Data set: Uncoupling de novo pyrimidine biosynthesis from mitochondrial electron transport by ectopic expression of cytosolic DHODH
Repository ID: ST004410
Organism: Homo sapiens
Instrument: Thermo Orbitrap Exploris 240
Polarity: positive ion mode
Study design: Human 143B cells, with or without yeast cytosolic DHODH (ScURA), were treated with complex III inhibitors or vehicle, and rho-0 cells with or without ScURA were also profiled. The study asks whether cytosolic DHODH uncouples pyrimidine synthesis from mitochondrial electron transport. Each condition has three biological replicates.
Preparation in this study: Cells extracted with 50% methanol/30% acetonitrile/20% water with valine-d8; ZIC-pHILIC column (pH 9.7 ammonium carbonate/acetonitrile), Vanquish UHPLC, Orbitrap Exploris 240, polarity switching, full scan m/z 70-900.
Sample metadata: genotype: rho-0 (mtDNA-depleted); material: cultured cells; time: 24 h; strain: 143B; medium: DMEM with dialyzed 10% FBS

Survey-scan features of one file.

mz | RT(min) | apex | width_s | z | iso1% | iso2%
271.104 | 8.47 | 1.3e5 | 19 | - | - | -
241.031 | 8.47 | 7.3e4 | 12 | - | - | -
836.946 | 8.47 | 5.9e4 | 9 | - | - | -
625.116 | 8.48 | 1.8e5 | 11 | 1 | 21 | -
193.008 | 8.48 | 1.7e5 | 9 | - | - | -
776.801 | 8.48 | 1.4e5 | 13 | - | - | -
212.089 | 8.48 | 1.1e5 | 24 | - | - | -
422.036 | 8.48 | 8.0e4 | 9 | - | - | -
67.566 | 8.48 | 6.8e4 | 11 | - | - | -
296.989 | 8.48 | 6.0e4 | 9 | - | - | -
841.785 | 8.50 | 1.0e6 | 36 | - | - | -
191.066 | 8.50 | 1.4e5 | 8 | - | - | -
815.421 | 8.50 | 1.2e5 | 7 | - | - | -
198.007 | 8.50 | 1.1e5 | 14 | - | - | -
747.637 | 8.50 | 9.8e4 | 9 | - | - | -
721.674 | 8.50 | 7.0e4 | 12 | - | - | -
897.064 | 8.50 | 5.7e4 | 24 | - | - | -
568.033 | 8.50 | 5.5e4 | 10 | - | - | -
239.139 | 8.52 | 1.1e6 | 47 | - | - | -
190.107 | 8.52 | 1.0e6 | 27 | - | - | -
776.956 | 8.52 | 3.1e5 | 27 | - | - | -
226.180 | 8.52 | 2.0e5 | 28 | - | - | -
815.512 | 8.52 | 1.2e5 | 13 | - | - | -
519.179 | 8.52 | 9.8e4 | 11 | - | - | -
400.244 | 8.52 | 9.5e4 | 32 | - | - | -
840.533 | 8.52 | 7.7e4 | 18 | - | - | -
584.011 | 8.52 | 7.1e4 | 8 | - | - | -
193.134 | 8.52 | 6.6e4 | 35 | - | - | -
257.042 | 8.52 | 5.6e4 | 9 | - | - | -
342.203 | 8.52 | 5.4e4 | 20 | - | - | -
74.096 | 8.53 | 8.2e5 | 62 | - | - | -
225.196 | 8.53 | 1.4e5 | 31 | - | - | -
428.276 | 8.53 | 7.1e4 | 33 | - | - | -
347.167 | 8.53 | 6.3e4 | 9 | - | - | -
213.092 | 8.53 | 5.9e4 | 28 | - | - | -
838.117 | 8.53 | 5.5e4 | 9 | - | - | -
841.701 | 8.55 | 7.9e5 | 40 | - | - | -
777.264 | 8.55 | 5.6e5 | 21 | - | - | -
615.155 | 8.55 | 2.6e5 | 10 | 1 | 27 | -
262.103 | 8.55 | 2.3e5 | 13 | 1 | 12 | -
877.049 | 8.55 | 1.3e5 | 8 | 1 | 31 | -
842.454 | 8.55 | 1.2e5 | 17 | - | - | -
639.125 | 8.55 | 1.1e5 | 10 | - | - | -
604.001 | 8.55 | 1.1e5 | 11 | - | - | -
324.059 | 8.55 | 1.0e5 | 12 | - | - | -
491.033 | 8.55 | 7.7e4 | 10 | - | - | -
637.137 | 8.55 | 6.6e4 | 13 | - | - | -
777.727 | 8.55 | 6.5e4 | 7 | - | - | -
735.121 | 8.55 | 6.3e4 | 6 | - | - | -
468.017 | 8.55 | 6.2e4 | 10 | - | - | -
842.119 | 8.56 | 6.5e5 | 30 | 1 | 7 | -
472.001 | 8.56 | 5.6e5 | 13 | 1 | 11 | -
855.067 | 8.56 | 2.8e5 | 6 | 1 | 28 | -
776.879 | 8.56 | 1.6e5 | 18 | - | - | -
506.014 | 8.56 | 1.4e5 | 11 | - | - | -
212.102 | 8.56 | 1.2e5 | 15 | - | - | -
625.983 | 8.56 | 9.7e4 | 12 | - | - | -
611.103 | 8.56 | 9.4e4 | 16 | - | - | -
527.996 | 8.56 | 6.8e4 | 14 | - | - | -
690.281 | 8.56 | 6.5e4 | 18 | - | - | -
704.169 | 8.56 | 5.8e4 | 6 | - | - | -
841.534 | 8.58 | 4.5e5 | 17 | - | - | -
777.341 | 8.58 | 4.1e5 | 30 | - | - | -
327.008 | 8.58 | 1.7e5 | 361 | - | - | -
299.121 | 8.58 | 1.5e5 | 11 | - | - | -
465.993 | 8.58 | 9.2e4 | 14 | - | - | -
747.553 | 8.58 | 8.0e4 | 11 | - | - | -
838.034 | 8.58 | 6.2e4 | 7 | - | - | -
259.129 | 8.58 | 5.9e4 | 8 | - | - | -
714.810 | 8.58 | 5.4e4 | 12 | - | - | -
841.618 | 8.59 | 7.1e5 | 36 | 3 | 126 | -
777.187 | 8.59 | 5.9e5 | 29 | - | - | -
262.151 | 8.59 | 3.1e5 | 9 | - | - | -
235.092 | 8.59 | 2.1e5 | 11 | - | - | -
279.686 | 8.59 | 1.3e5 | 15 | 2 | 37 | -
815.604 | 8.59 | 1.2e5 | 8 | - | - | -
493.983 | 8.59 | 8.4e4 | 7 | - | - | -
217.082 | 8.59 | 5.9e4 | 9 | - | - | -
690.204 | 8.61 | 9.2e4 | 10 | - | - | -
315.301 | 8.61 | 5.4e4 | 31 | - | - | -
289.162 | 8.62 | 1.8e5 | 7 | - | - | -
234.145 | 8.62 | 1.4e5 | 7 | - | - | -
261.121 | 8.62 | 1.3e5 | 22 | - | - | -
146.165 | 8.64 | 5.0e5 | 6 | 1 | 11 | -
190.993 | 8.64 | 3.5e5 | 6 | - | - | -
204.134 | 8.64 | 1.8e5 | 6 | - | - | -
261.156 | 8.64 | 1.4e5 | 7 | - | - | -
220.935 | 8.64 | 1.2e5 | 12 | - | - | -
156.077 | 8.64 | 9.9e4 | 23 | - | - | -
139.018 | 8.64 | 8.8e4 | 36 | - | - | -
212.975 | 8.64 | 7.7e4 | 5 | - | - | -
128.954 | 8.64 | 6.4e4 | 7 | - | - | -
157.988 | 8.64 | 5.5e4 | 30 | - | - | -
284.197 | 8.66 | 4.0e5 | 27 | 1 | 15 | -
232.140 | 8.66 | 2.4e5 | 5 | - | - | -
339.264 | 8.66 | 1.8e5 | 33 | 1 | 23 | -
97.991 | 8.66 | 1.4e5 | 33 | - | - | -
310.952 | 8.66 | 6.7e4 | 5 | - | - | -
220.925 | 8.66 | 6.7e4 | 6 | - | - | -
115.964 | 8.66 | 5.6e4 | 32 | - | - | -
815.785 | 8.66 | 5.6e4 | 8 | - | - | -
569.978 | 8.67 | 7.6e4 | 11 | - | - | -
262.907 | 8.69 | 4.9e5 | 5 | - | - | -
164.930 | 8.69 | 1.5e5 | 6 | - | - | -
156.991 | 8.69 | 1.2e5 | 33 | - | - | -
278.881 | 8.69 | 6.4e4 | 4 | - | - | -
142.948 | 8.70 | 3.9e5 | 7 | - | - | -
721.603 | 8.70 | 5.6e4 | 8 | - | - | -
74.096 | 8.72 | 9.5e5 | 10 | - | - | -
460.825 | 8.72 | 4.9e5 | 5 | - | - | -
240.925 | 8.72 | 2.9e5 | 5 | - | - | -
358.876 | 8.72 | 2.7e5 | 5 | - | - | -
436.866 | 8.72 | 1.2e5 | 5 | - | - | -
142.026 | 8.72 | 1.0e5 | 8 | - | - | -
452.844 | 8.72 | 9.4e4 | 4 | - | - | -
253.008 | 8.72 | 6.2e4 | 6 | - | - | -
476.799 | 8.72 | 5.7e4 | 4 | - | - | -
221.077 | 8.73 | 1.5e5 | 8 | - | - | -
578.776 | 8.73 | 1.2e5 | 8 | - | - | -
204.087 | 8.73 | 1.1e5 | 9 | - | - | -
654.771 | 8.73 | 1.0e5 | 7 | - | - | -
357.056 | 8.73 | 1.0e5 | 13 | - | - | -
349.054 | 8.73 | 6.0e4 | 8 | - | - | -
459.903 | 8.73 | 5.9e4 | 4 | - | - | -
514.838 | 8.75 | 1.5e5 | 27 | - | - | -
849.949 | 8.75 | 9.9e4 | 10 | - | - | -
850.033 | 8.75 | 9.7e4 | 8 | - | - | -
454.817 | 8.75 | 8.6e4 | 8 | - | - | -
747.720 | 8.75 | 6.8e4 | 8 | - | - | -
248.088 | 8.75 | 6.4e4 | 9 | - | - | -
268.103 | 8.75 | 6.1e4 | 16 | - | - | -
336.894 | 8.77 | 8.3e5 | 26 | 1 | 6 | -
433.887 | 8.77 | 7.0e5 | 22 | - | - | -
658.742 | 8.77 | 1.9e5 | 20 | - | - | -
573.820 | 8.77 | 1.3e5 | 20 | - | - | -
476.827 | 8.77 | 8.9e4 | 23 | - | - | -
290.146 | 8.77 | 8.5e4 | 11 | - | - | -
395.877 | 8.77 | 6.0e4 | 15 | - | - | -
556.794 | 8.78 | 1.5e5 | 20 | - | - | -
706.799 | 8.78 | 1.4e5 | 36 | - | - | -
636.760 | 8.78 | 8.7e4 | 15 | - | - | -
849.866 | 8.78 | 8.0e4 | 6 | - | - | -
850.117 | 8.78 | 6.2e4 | 11 | - | - | -
136.062 | 8.80 | 3.9e5 | 12 | - | - | -
653.787 | 8.80 | 1.8e5 | 15 | - | - | -
492.008 | 8.80 | 1.3e5 | 10 | - | - | -
338.076 | 8.80 | 1.1e5 | 10 | - | - | -
400.901 | 8.80 | 1.0e5 | 15 | - | - | -
262.140 | 8.80 | 8.1e4 | 12 | - | - | -
764.087 | 8.80 | 7.7e4 | 16 | - | - | -
549.288 | 8.80 | 6.3e4 | 10 | - | - | -
147.931 | 8.80 | 5.6e4 | 12 | - | - | -
618.450 | 8.81 | 3.4e5 | 37 | - | - | -
830.591 | 8.81 | 2.1e5 | 14 | - | - | -
830.340 | 8.81 | 1.7e5 | 11 | 3 | 128 | -
311.964 | 8.81 | 1.3e5 | 15 | - | - | -
203.007 | 8.81 | 9.7e4 | 21 | - | - | -
630.446 | 8.81 | 6.1e4 | 9 | - | - | -
416.880 | 8.81 | 5.8e4 | 25 | - | - | -
618.324 | 8.83 | 5.6e5 | 39 | - | - | -
766.700 | 8.83 | 2.7e5 | 13 | - | - | -
830.425 | 8.83 | 2.1e5 | 20 | - | - | -
357.934 | 8.83 | 1.6e5 | 24 | - | - | -
720.080 | 8.83 | 1.2e5 | 12 | - | - | -
373.912 | 8.83 | 9.9e4 | 31 | - | - | -
103.956 | 8.83 | 7.1e4 | 17 | - | - | -
630.195 | 8.83 | 6.5e4 | 10 | - | - | -
196.961 | 8.84 | 7.5e5 | 13 | - | - | -
116.011 | 8.84 | 3.1e5 | 13 | - | - | -
766.854 | 8.84 | 2.1e5 | 15 | - | - | -
490.892 | 8.84 | 1.6e5 | 14 | - | - | -
588.869 | 8.84 | 9.2e4 | 15 | - | - | -
605.895 | 8.84 | 8.2e4 | 15 | - | - | -
764.009 | 8.84 | 7.9e4 | 7 | - | - | -
838.672 | 8.84 | 6.9e4 | 8 | - | - | -
140.011 | 8.84 | 6.9e4 | 12 | - | - | -
828.178 | 8.84 | 6.1e4 | 12 | - | - | -
294.905 | 8.84 | 5.7e4 | 26 | - | - | -
549.399 | 8.84 | 5.7e4 | 8 | - | - | -
68.661 | 8.84 | 5.4e4 | 36 | - | - | -
392.915 | 8.86 | 2.5e5 | 15 | - | - | -
706.656 | 8.86 | 2.3e5 | 42 | - | - | -
712.151 | 8.86 | 2.2e5 | 13 | - | - | -
294.938 | 8.86 | 2.1e5 | 15 | - | - | -
764.240 | 8.86 | 1.5e5 | 16 | - | - | -
507.918 | 8.86 | 1.5e5 | 14 | - | - | -
188.958 | 8.86 | 1.4e5 | 15 | - | - | -
409.941 | 8.86 | 1.4e5 | 13 | - | - | -
764.471 | 8.86 | 9.8e4 | 20 | - | - | -
838.923 | 8.86 | 7.4e4 | 12 | - | - | -
712.079 | 8.88 | 2.0e5 | 16 | - | - | -
618.575 | 8.88 | 1.8e5 | 35 | - | - | -
190.957 | 8.88 | 1.3e5 | 15 | - | - | -
720.223 | 8.88 | 1.3e5 | 10 | - | - | -
827.843 | 8.88 | 1.1e5 | 12 | - | - | -
293.907 | 8.88 | 1.1e5 | 24 | - | - | -
767.086 | 8.88 | 1.0e5 | 31 | - | - | -
831.009 | 8.88 | 9.0e4 | 8 | - | - | -
218.984 | 8.88 | 9.0e4 | 33 | - | - | -
720.366 | 8.88 | 7.3e4 | 19 | - | - | -
